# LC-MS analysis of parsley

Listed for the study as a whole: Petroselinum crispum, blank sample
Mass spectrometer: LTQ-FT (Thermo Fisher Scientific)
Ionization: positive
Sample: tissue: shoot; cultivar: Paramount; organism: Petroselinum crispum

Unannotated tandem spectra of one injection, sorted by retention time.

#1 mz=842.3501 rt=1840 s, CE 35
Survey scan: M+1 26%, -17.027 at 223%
306.2034 (100), 430.0508 (92), 449.7596 (51), 505.1061 (85), 624.3789 (100), 666.5203 (59), 671.2750 (100), 710.7682 (92), 822.0624 (100)

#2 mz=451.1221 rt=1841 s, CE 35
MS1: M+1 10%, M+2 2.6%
275.0897 (82), 317.0116 (5), 319.2118 (100), 320.3424 (8), 321.1736 (11), 338.9440 (10), 433.5002 (6)

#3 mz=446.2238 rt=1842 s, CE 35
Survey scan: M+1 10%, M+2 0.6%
135.0724 (100), 267.2189 (7), 272.2549 (4), 296.2964 (30), 296.9080 (22), 357.1876 (11), 388.8040 (5), 428.1189 (5)

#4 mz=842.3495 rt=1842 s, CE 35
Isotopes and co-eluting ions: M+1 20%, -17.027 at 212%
510.1812 (56), 576.2038 (72), 577.1615 (67), 583.1320 (50), 751.3597 (34), 754.5207 (100)

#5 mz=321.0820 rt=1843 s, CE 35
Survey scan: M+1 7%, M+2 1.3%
144.9143 (9), 157.0676 (7), 158.1185 (6), 162.8682 (16), 176.9832 (31), 219.1321 (39), 225.1819 (4), 285.0434 (7), 303.3031 (100)

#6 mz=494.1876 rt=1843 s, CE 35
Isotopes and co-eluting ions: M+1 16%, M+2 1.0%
162.8956 (24), 204.8722 (20), 246.9561 (19), 265.0495 (19), 301.0020 (33), 302.9234 (10), 320.2428 (19), 320.9799 (100), 339.0466 (66), 476.5672 (9)

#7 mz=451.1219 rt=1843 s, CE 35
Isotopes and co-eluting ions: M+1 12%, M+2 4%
263.2225 (6), 275.1449 (42), 317.1306 (11), 319.2446 (100), 321.1161 (10), 361.2630 (5), 433.3332 (7)

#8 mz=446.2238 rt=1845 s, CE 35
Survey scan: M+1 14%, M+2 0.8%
134.9795 (100), 266.8676 (15), 295.2101 (6), 296.0952 (17), 296.8447 (60), 428.1434 (11), 428.8431 (5)

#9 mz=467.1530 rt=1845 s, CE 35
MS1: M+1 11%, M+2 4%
305.3550 (37), 319.0950 (80), 335.0936 (100), 337.2305 (41), 350.9996 (45), 363.2115 (28), 390.9940 (83), 431.3272 (40), 447.8296 (28), 449.3334 (78)

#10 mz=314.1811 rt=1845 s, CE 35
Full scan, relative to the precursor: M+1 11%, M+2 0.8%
135.0303 (44), 136.0013 (47), 152.8283 (12), 159.0253 (9), 269.2253 (8), 273.2440 (8), 278.9570 (5), 297.2418 (100), 298.0236 (10), 308.7852 (4)

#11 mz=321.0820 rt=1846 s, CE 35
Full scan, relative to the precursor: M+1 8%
144.9702 (4), 157.0316 (7), 158.0444 (5), 162.9278 (5), 177.0567 (28), 219.1039 (31), 303.1399 (100)

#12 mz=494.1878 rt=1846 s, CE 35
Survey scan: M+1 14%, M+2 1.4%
144.9204 (8), 162.9753 (8), 204.9350 (7), 247.0032 (6), 265.1000 (8), 278.9818 (8), 301.0504 (20), 320.9355 (100), 338.9370 (52), 476.3384 (8)

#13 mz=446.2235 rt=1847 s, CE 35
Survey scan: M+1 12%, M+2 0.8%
135.0370 (100), 266.8022 (18), 297.0470 (13), 428.7885 (26)

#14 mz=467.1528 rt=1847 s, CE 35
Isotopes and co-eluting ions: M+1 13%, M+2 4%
301.1605 (41), 311.9457 (14), 319.1460 (58), 334.7146 (77), 335.3254 (100), 337.1601 (26), 349.2013 (28), 353.2448 (18), 431.1400 (59), 449.2188 (91)

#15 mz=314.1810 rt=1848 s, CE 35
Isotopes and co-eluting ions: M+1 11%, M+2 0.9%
134.9904 (53), 136.1305 (19), 241.1218 (5), 267.2812 (5), 269.2929 (23), 285.1505 (28), 287.1049 (12), 293.3618 (8), 297.2274 (100), 297.9099 (17)

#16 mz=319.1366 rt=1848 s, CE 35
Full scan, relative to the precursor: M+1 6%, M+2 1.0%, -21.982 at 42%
156.9163 (100), 185.0279 (10), 301.2890 (11)

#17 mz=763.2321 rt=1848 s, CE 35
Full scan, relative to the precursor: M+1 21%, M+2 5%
350.3977 (10), 351.1068 (100)

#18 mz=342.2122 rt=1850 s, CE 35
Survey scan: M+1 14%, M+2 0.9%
134.9580 (100)

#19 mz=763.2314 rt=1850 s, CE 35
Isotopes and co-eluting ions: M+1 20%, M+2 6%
350.1011 (7), 351.1136 (100)

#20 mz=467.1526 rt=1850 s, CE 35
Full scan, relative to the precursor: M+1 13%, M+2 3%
291.0391 (27), 305.0029 (45), 308.8435 (27), 319.0607 (34), 337.0490 (23), 342.6522 (21), 351.0168 (30), 421.2135 (29), 449.2393 (100), 457.5090 (36)

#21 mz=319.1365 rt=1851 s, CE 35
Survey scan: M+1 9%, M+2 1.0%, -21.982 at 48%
157.0363 (100), 185.0958 (8), 301.1612 (18)

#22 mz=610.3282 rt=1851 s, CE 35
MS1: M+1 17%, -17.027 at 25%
375.2267 (89), 429.4235 (72), 430.1717 (79), 432.7398 (100), 491.4518 (97), 536.6352 (86), 546.0744 (93), 565.4407 (68), 592.3465 (97), 594.0983 (79)

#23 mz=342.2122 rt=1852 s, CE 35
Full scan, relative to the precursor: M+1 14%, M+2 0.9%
134.9808 (100)

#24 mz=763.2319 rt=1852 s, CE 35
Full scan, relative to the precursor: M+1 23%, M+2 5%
351.0688 (100)

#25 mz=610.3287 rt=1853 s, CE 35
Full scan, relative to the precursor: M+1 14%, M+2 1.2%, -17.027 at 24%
350.1401 (57), 359.7386 (93), 403.8140 (82), 422.0482 (64), 506.9476 (100), 524.0029 (97), 562.2508 (58), 564.0045 (83), 592.2864 (65), 593.0173 (75)

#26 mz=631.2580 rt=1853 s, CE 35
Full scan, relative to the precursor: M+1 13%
311.2609 (17), 395.4576 (13), 397.1673 (17), 424.7780 (100), 455.5400 (12), 482.8223 (12), 501.3906 (26), 569.3488 (11), 589.3432 (12), 613.1935 (52)

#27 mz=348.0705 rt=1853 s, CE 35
187.0437 (5), 205.9692 (100), 248.0438 (88), 260.0711 (5), 274.0347 (5), 302.1085 (10), 331.3390 (38), 332.1161 (41)

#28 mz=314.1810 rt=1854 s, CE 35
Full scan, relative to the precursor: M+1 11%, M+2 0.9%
134.9600 (100)

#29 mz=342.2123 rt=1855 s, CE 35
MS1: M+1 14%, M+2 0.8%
134.9335 (100)

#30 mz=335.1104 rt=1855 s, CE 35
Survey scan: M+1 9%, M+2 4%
155.0680 (25), 173.0220 (54), 233.0530 (7), 244.0192 (5), 275.1673 (12), 299.1121 (8), 316.0637 (11), 317.1744 (100), 325.8080 (15), 327.0016 (6)

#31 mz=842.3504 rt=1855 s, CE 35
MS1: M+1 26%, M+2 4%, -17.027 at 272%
361.4252 (67), 430.3284 (45), 624.7137 (56), 652.3787 (50), 680.6309 (100), 690.5339 (61), 811.9387 (50)

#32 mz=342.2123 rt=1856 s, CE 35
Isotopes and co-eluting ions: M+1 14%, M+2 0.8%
117.0761 (5), 134.9399 (100), 136.0037 (28), 325.1418 (14)

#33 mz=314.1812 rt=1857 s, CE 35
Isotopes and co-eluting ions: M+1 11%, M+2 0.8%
134.9734 (100), 295.6104 (4), 296.6600 (34)

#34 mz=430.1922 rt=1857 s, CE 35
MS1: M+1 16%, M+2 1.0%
162.9139 (7), 236.9054 (5), 320.8367 (70), 338.8824 (100), 412.7767 (10)

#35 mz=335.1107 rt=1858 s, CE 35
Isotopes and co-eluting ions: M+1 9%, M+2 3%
155.0352 (38), 173.0036 (53), 232.2424 (10), 246.0598 (13), 274.9960 (16), 289.1493 (11), 298.1370 (21), 299.2398 (10), 317.1787 (100), 325.9902 (13)

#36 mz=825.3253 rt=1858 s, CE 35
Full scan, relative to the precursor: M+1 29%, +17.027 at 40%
649.8517 (72), 664.5472 (33), 702.2076 (90), 760.6561 (100), 792.8104 (81), 808.3885 (67)

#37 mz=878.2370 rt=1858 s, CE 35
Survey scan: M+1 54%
378.1156 (18), 392.0715 (12), 452.1341 (32), 466.1536 (23), 526.0021 (100), 553.9737 (14), 628.0686 (28), 701.9959 (35), 703.0456 (19), 730.0918 (28)

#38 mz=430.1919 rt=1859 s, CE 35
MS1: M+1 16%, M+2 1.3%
162.9362 (7), 236.9343 (4), 302.9989 (4), 320.2213 (8), 320.9615 (58), 338.8771 (100), 412.6818 (9)

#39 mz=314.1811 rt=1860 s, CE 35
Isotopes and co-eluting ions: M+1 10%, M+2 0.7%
134.9580 (100), 295.7820 (6), 296.6843 (30)

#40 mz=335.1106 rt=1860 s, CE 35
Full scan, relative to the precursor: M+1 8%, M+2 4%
155.1191 (45), 173.0763 (93), 217.1294 (8), 245.1855 (13), 292.8415 (14), 294.1644 (9), 316.3419 (26), 317.2874 (100), 322.1398 (9), 326.2564 (11)

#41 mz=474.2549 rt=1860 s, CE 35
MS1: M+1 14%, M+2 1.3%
135.0775 (100), 177.9362 (9), 266.2415 (5), 295.1661 (10), 297.0948 (11), 300.9927 (4), 342.0885 (8), 456.0498 (13), 457.3163 (4), 465.2503 (10)

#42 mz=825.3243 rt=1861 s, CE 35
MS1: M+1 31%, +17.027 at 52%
506.1473 (28), 529.2158 (30), 576.3159 (30), 591.2585 (38), 619.6459 (26), 750.4354 (28), 789.0507 (33), 802.2875 (100)

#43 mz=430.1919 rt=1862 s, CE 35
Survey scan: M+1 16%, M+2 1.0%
162.9557 (7), 302.9998 (5), 320.2565 (10), 320.9348 (63), 338.3364 (15), 338.9550 (100), 412.7902 (12)

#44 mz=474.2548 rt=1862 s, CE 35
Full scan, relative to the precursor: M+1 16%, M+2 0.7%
134.9224 (100), 178.2029 (11), 267.0126 (10), 295.1544 (6), 296.7585 (31), 340.2807 (8), 342.1824 (13), 385.0667 (4), 394.8671 (7), 462.1100 (6)

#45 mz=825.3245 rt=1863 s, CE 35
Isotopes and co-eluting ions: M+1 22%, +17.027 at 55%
375.2664 (25), 427.1847 (32), 451.2688 (37), 489.2397 (25), 523.3433 (41), 693.2562 (42), 705.0883 (51), 709.1766 (25), 717.1280 (39), 807.1652 (100)

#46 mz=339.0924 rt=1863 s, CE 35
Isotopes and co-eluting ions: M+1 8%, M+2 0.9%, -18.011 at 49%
144.9488 (5), 158.9970 (5), 162.8281 (20), 176.9849 (10), 293.0739 (10), 302.2901 (6), 303.0794 (9), 308.3445 (7), 320.3242 (79), 321.1203 (100)

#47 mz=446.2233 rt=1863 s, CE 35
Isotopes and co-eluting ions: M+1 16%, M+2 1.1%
135.0017 (100), 135.9969 (41), 266.9911 (8), 268.0383 (5), 285.1754 (76), 401.0335 (7), 411.2361 (5), 428.6870 (17), 429.3153 (25), 438.0348 (6)

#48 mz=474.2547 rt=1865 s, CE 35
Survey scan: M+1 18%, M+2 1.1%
134.9825 (100), 177.9906 (4), 258.8955 (5), 266.7140 (25), 296.0225 (6), 296.8743 (15), 322.1121 (6), 342.4183 (9)

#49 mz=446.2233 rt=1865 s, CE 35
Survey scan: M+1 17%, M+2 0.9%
135.0742 (70), 136.0679 (67), 267.9736 (9), 285.0958 (100), 296.7552 (25), 297.7556 (55), 381.3866 (7), 411.9433 (8), 429.2244 (56), 437.7787 (7)

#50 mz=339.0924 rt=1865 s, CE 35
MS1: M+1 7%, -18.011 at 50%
145.0603 (5), 158.9741 (9), 162.8551 (22), 176.9429 (17), 292.3459 (8), 293.3507 (5), 303.1692 (19), 319.0604 (9), 320.3413 (100), 321.1117 (80)

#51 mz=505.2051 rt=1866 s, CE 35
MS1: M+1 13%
153.0479 (6), 171.0449 (13), 451.3759 (4), 469.3489 (15), 487.3614 (100)

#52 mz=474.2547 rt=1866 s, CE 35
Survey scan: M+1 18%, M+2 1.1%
135.0461 (100), 136.0618 (27), 181.0925 (22), 242.0490 (9), 267.2563 (21), 295.2377 (11), 313.2009 (14), 431.2624 (17), 439.0373 (12), 457.4455 (33)

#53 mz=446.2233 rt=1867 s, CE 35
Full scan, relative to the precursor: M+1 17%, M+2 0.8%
135.0465 (91), 136.0674 (49), 285.1535 (100), 296.7753 (38), 297.8674 (33), 307.1121 (17), 349.2050 (14), 401.2072 (16), 429.1040 (47), 429.7396 (22)

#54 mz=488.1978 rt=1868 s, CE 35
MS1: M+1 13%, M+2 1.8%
230.9838 (9), 248.8529 (4), 374.7992 (12), 392.9885 (36), 410.8641 (100)

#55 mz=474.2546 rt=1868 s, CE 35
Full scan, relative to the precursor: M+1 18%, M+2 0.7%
135.0375 (100), 136.1050 (10), 181.1194 (12), 267.2577 (12), 277.2259 (8), 296.8901 (25), 311.2859 (14), 431.3345 (25), 457.1762 (26), 465.9380 (25)

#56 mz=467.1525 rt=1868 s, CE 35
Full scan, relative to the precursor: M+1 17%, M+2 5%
174.1983 (43), 288.1990 (50), 317.0615 (29), 320.3975 (67), 336.1868 (50), 422.0287 (29), 435.6583 (49), 437.2274 (38), 450.3190 (100), 459.2379 (29)

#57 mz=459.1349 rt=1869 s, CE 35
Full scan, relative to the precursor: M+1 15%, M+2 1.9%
423.2178 (9), 441.2292 (100)

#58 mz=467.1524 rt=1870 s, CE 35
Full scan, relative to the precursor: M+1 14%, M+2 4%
161.0126 (19), 271.1736 (46), 305.0673 (32), 320.3515 (19), 334.9080 (95), 337.1905 (50), 349.2122 (39), 431.2177 (26), 448.2842 (31), 449.1672 (100)

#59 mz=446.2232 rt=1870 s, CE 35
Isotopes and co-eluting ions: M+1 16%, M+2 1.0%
135.0090 (100), 239.2089 (6), 266.9813 (13), 296.1304 (5), 296.7320 (56), 327.1815 (7), 381.0512 (5), 429.1816 (7), 437.3842 (5)

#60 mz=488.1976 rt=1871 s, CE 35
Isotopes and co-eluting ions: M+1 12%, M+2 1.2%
230.9697 (7), 248.9894 (6), 283.1419 (4), 375.0229 (15), 392.4590 (7), 393.0720 (56), 410.8463 (100)

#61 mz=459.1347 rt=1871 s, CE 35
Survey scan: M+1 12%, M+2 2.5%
423.3426 (4), 441.1330 (100)

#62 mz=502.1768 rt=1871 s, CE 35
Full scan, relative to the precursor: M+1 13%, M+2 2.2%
230.8383 (28), 248.8422 (20), 290.9853 (24), 303.2171 (9), 389.0676 (33), 406.3777 (8), 407.0257 (63), 424.9110 (100), 483.3451 (6), 484.3306 (6)

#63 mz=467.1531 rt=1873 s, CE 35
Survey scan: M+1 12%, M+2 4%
167.9272 (16), 259.0593 (15), 305.3019 (56), 319.2965 (50), 403.2977 (36), 407.4502 (17), 421.3095 (21), 430.3739 (15), 448.2138 (22), 449.4125 (100)

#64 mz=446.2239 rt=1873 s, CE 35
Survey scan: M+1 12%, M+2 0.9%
135.0918 (100), 239.0624 (8), 296.2880 (12), 296.9132 (35), 369.3786 (7), 382.0269 (13), 386.2469 (6), 387.0277 (8), 427.2407 (8), 428.1605 (18)

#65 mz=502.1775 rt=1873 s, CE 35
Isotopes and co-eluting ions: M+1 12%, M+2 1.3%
230.9775 (24), 248.8886 (24), 291.1487 (19), 302.8626 (16), 326.0004 (8), 389.0147 (31), 406.4146 (11), 407.0751 (58), 424.2971 (17), 425.0080 (100)

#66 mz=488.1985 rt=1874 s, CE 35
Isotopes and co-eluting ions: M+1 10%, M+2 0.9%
248.8174 (5), 283.1610 (18), 284.1312 (15), 374.8246 (13), 392.8823 (37), 410.8843 (100), 470.3619 (17)

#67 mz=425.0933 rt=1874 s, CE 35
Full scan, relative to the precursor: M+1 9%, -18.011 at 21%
231.2485 (10), 241.2225 (9), 262.0988 (57), 303.1757 (30), 307.1065 (9), 309.3008 (11), 379.1536 (30), 389.2847 (21), 406.3617 (32), 407.1743 (100)

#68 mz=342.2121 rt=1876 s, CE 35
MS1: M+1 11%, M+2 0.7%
117.0641 (4), 135.0260 (100), 162.8425 (15), 180.0365 (7), 307.0154 (7), 323.3926 (6), 324.3690 (19)

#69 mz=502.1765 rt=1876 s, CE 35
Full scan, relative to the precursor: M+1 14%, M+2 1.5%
230.9915 (19), 248.7878 (23), 290.9113 (30), 302.8996 (12), 320.8129 (10), 370.8291 (6), 389.0031 (40), 406.9708 (71), 424.3957 (35), 425.0080 (100)

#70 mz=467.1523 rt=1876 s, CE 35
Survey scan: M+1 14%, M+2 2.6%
301.2850 (14), 305.2084 (14), 335.1883 (15), 352.9962 (14), 360.2693 (11), 403.3905 (32), 404.3213 (15), 408.1688 (17), 421.3979 (22), 449.3379 (100)

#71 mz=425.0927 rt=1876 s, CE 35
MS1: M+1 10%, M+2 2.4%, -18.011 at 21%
277.2504 (10), 303.0923 (18), 335.2885 (10), 379.2153 (22), 381.3434 (9), 388.0327 (21), 389.0252 (26), 407.2502 (100), 415.3905 (8), 416.4753 (15)

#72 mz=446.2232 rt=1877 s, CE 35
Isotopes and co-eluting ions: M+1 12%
135.0162 (100), 233.8990 (16), 295.9490 (18), 296.7177 (46), 322.3648 (20), 387.0156 (23), 400.2997 (19), 427.2955 (41), 428.4428 (26), 429.1461 (21)

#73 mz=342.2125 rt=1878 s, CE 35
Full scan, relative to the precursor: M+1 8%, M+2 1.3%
116.9938 (6), 134.9432 (100), 162.9085 (16), 180.0345 (4), 307.0399 (10), 323.1941 (5)

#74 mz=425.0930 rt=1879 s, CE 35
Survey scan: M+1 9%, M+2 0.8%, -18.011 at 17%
251.2675 (10), 262.1508 (21), 292.2924 (12), 371.3574 (28), 379.2682 (17), 389.1011 (18), 406.4499 (28), 407.1885 (100), 415.3262 (28), 416.2972 (19)

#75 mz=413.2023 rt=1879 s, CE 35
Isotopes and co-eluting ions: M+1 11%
215.1398 (30), 233.1942 (11), 250.2629 (23), 251.1934 (51), 283.0954 (38), 313.2809 (19), 367.1776 (43), 377.0898 (10), 395.3061 (100), 404.6608 (10)

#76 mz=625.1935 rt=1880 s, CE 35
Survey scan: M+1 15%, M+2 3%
211.0210 (9), 301.0562 (90), 463.2055 (100), 581.3163 (5)

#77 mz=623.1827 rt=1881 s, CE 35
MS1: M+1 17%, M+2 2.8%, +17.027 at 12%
289.1002 (18), 392.9741 (22), 411.2091 (36), 419.4210 (49), 424.9161 (29), 428.8824 (100), 473.1454 (24), 587.0466 (31), 604.2691 (43), 605.2039 (87)

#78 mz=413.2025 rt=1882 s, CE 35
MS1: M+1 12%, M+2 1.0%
215.1403 (18), 251.2007 (33), 281.1277 (13), 282.0104 (12), 283.1706 (100), 294.9420 (17), 390.1526 (18), 394.3878 (22), 395.1819 (62), 403.3907 (16)

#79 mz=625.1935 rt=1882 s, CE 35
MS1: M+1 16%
210.9812 (9), 301.1496 (100), 462.6575 (16), 463.2748 (100)

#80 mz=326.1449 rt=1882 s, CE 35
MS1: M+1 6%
248.9030 (100), 268.1562 (9), 269.1593 (37), 308.1619 (7), 308.8990 (53)

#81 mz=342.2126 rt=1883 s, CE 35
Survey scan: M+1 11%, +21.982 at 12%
116.9393 (4), 135.0728 (100), 162.9019 (5), 180.0490 (6), 323.2863 (6), 325.2989 (4)

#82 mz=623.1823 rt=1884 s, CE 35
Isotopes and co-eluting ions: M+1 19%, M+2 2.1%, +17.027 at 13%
375.2578 (16), 393.2426 (24), 411.0929 (44), 419.2859 (26), 428.9978 (81), 481.1538 (24), 556.3172 (19), 586.7542 (29), 605.0436 (100), 605.7022 (40)

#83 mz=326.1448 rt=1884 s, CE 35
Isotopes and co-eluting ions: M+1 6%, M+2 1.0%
249.0334 (100), 268.2115 (9), 269.2737 (33), 308.7064 (64)

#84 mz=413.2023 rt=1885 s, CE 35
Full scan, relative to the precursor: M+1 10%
215.1113 (9), 233.1085 (9), 251.1506 (12), 265.1342 (20), 280.9712 (30), 282.3210 (25), 283.1619 (100), 367.0029 (19), 395.1674 (58), 404.2939 (18)

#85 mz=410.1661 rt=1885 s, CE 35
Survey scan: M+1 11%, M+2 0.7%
122.9621 (33), 212.9926 (97), 258.7439 (12), 262.0189 (9), 263.1439 (9), 280.0107 (100), 281.1499 (48), 294.8747 (18), 375.0909 (45), 392.2879 (21)

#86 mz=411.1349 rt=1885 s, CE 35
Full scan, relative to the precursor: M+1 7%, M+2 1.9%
177.0930 (5), 263.0766 (13), 280.2165 (6), 281.0955 (100)

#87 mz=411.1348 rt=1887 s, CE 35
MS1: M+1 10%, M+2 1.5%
177.0837 (5), 263.0247 (15), 280.2048 (6), 281.0828 (100), 393.2594 (4)

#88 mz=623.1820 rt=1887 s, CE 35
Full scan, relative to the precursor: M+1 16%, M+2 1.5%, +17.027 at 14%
299.2467 (41), 407.1277 (52), 411.3125 (100), 419.2705 (56), 424.9733 (58), 429.0538 (51), 551.1857 (30), 563.1264 (22), 592.7153 (28), 605.3917 (62)

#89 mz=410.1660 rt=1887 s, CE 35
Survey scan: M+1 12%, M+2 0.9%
123.0379 (26), 213.0716 (54), 231.0613 (11), 258.9663 (9), 262.1501 (9), 280.0972 (100), 281.1823 (40), 294.9834 (9), 375.2556 (23), 391.3370 (10)

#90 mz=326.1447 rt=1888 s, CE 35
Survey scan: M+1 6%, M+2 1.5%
248.9995 (100), 268.1179 (12), 269.1559 (51), 270.2557 (4), 308.2688 (9), 308.9346 (61), 320.0679 (5)

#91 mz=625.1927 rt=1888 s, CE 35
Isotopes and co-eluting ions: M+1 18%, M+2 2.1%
211.1345 (9), 301.1041 (79), 463.2081 (100), 493.3469 (5), 581.3282 (4), 607.2687 (10)

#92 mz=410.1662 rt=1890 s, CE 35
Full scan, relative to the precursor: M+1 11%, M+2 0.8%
122.9815 (29), 212.9748 (65), 259.0217 (8), 262.0099 (9), 263.0392 (10), 280.0119 (100), 281.1818 (60), 375.0630 (23), 391.3155 (11), 392.3166 (8)

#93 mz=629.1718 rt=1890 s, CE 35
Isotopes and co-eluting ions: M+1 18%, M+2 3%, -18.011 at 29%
593.1983 (31), 611.1907 (100)

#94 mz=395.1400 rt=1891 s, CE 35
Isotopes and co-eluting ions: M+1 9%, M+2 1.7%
247.0839 (100), 264.9606 (17), 319.2100 (5), 377.3178 (5)

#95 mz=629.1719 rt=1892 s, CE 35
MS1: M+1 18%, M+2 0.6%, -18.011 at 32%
491.2074 (7), 509.2120 (5), 575.4311 (5), 593.2437 (61), 610.6574 (16), 611.2985 (100)

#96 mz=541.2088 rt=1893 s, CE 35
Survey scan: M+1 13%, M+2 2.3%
257.0504 (62), 275.1468 (100), 293.1562 (22), 505.2178 (10), 523.1531 (87)

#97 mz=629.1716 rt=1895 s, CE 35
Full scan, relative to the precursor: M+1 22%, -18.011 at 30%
449.0807 (5), 491.1885 (9), 575.1765 (5), 593.2764 (53), 611.3076 (100)

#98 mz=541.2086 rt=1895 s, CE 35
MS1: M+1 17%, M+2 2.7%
257.0957 (59), 275.0904 (100), 293.1593 (16), 505.1953 (8), 523.1585 (57)

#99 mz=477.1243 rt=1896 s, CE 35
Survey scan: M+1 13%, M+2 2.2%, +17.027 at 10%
181.0925 (17), 215.1451 (43), 228.9993 (41), 307.0969 (44), 313.3239 (16), 315.2766 (34), 329.3599 (18), 419.4215 (15), 431.2862 (16), 459.3206 (100)

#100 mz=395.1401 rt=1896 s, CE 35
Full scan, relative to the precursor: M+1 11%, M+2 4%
247.0489 (100), 265.0763 (21), 319.2322 (5), 377.2236 (6)

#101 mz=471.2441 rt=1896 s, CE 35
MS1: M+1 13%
273.2831 (13), 309.2813 (26), 311.1743 (9), 339.2286 (15), 349.2580 (100), 409.1669 (8), 427.4142 (21), 435.2177 (16), 452.3986 (10), 453.1700 (47)

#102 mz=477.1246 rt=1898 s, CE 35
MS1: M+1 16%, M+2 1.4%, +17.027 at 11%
193.1816 (20), 215.1000 (34), 229.1200 (67), 307.3189 (24), 315.1262 (11), 419.4147 (14), 421.1198 (18), 422.8376 (14), 440.6828 (13), 459.2094 (100)

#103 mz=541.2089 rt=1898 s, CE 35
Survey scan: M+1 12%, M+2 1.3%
257.1292 (56), 275.1741 (83), 293.1718 (17), 505.1048 (8), 523.1876 (100)

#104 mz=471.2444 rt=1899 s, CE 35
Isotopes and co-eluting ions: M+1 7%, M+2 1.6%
223.1289 (7), 263.2623 (8), 273.3024 (8), 309.2613 (56), 317.0775 (12), 338.8546 (24), 349.2520 (100), 412.8430 (16), 443.2142 (8), 453.2092 (30)

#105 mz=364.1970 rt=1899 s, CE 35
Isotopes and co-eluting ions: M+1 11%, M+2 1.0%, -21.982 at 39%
149.1141 (23), 166.8674 (49), 185.0406 (68), 247.2897 (22), 302.2148 (15), 328.0427 (32), 334.0750 (30), 340.3353 (19), 346.2041 (100), 355.7598 (24)

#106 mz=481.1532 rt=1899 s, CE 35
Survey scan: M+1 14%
333.1932 (100), 351.2139 (30), 463.2638 (20)

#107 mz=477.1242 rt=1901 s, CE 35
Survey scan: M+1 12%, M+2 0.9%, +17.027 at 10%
215.1134 (41), 229.0922 (62), 263.2457 (11), 307.2689 (44), 329.0401 (19), 419.2480 (12), 433.4441 (16), 441.2021 (13), 458.3763 (32), 459.2467 (100)

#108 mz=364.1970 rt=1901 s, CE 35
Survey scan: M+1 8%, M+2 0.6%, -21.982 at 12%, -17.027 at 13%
139.0554 (25), 167.0438 (42), 185.1400 (43), 270.2680 (12), 313.9039 (13), 319.1951 (14), 334.0176 (19), 336.8056 (20), 346.1497 (100), 354.9143 (32)

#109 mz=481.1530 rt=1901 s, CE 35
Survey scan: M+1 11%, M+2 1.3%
332.1881 (9), 333.1238 (100), 351.2166 (24), 463.2374 (17)

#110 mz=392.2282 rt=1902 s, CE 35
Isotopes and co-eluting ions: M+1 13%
120.9620 (10), 148.9554 (36), 166.9910 (64), 230.0210 (7), 306.2740 (7), 347.1285 (28), 348.2577 (100), 374.1845 (19), 380.4160 (6), 383.0348 (7)

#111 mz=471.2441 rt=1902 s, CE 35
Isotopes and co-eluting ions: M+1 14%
272.9717 (40), 309.1144 (81), 331.0214 (67), 339.0516 (50), 348.9997 (45), 411.3341 (54), 432.4518 (36), 445.3394 (36), 453.2966 (100), 464.2743 (55)

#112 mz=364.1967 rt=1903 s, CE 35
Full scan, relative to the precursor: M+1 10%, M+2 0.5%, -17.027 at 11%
117.9228 (28), 139.0054 (51), 167.0927 (100), 185.0248 (66), 234.2435 (26), 279.2829 (32), 317.2265 (49), 336.0941 (26), 346.2093 (85), 354.9710 (43)

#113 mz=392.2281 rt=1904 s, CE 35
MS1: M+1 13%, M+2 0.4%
130.9522 (7), 139.0741 (8), 148.9972 (42), 167.0291 (56), 184.9937 (10), 278.8283 (9), 306.2768 (7), 347.0907 (40), 348.2917 (100), 374.1402 (15)

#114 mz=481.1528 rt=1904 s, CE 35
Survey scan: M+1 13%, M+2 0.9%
332.1840 (9), 333.1684 (100), 351.1559 (24), 463.1759 (18)

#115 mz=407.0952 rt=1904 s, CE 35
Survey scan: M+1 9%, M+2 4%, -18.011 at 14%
363.1019 (100)

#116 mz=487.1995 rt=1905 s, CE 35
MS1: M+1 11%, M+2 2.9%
251.1692 (11), 339.1660 (6), 381.3257 (58), 398.4782 (11), 399.2359 (100)

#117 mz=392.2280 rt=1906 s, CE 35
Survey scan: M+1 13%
120.9611 (11), 139.1220 (9), 149.0016 (25), 167.0018 (46), 278.9222 (11), 347.1238 (34), 348.2545 (100), 373.3545 (5), 374.1529 (7), 382.8344 (9)

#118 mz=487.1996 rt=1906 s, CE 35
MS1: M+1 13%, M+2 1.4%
251.1775 (9), 381.1954 (50), 399.0898 (100)
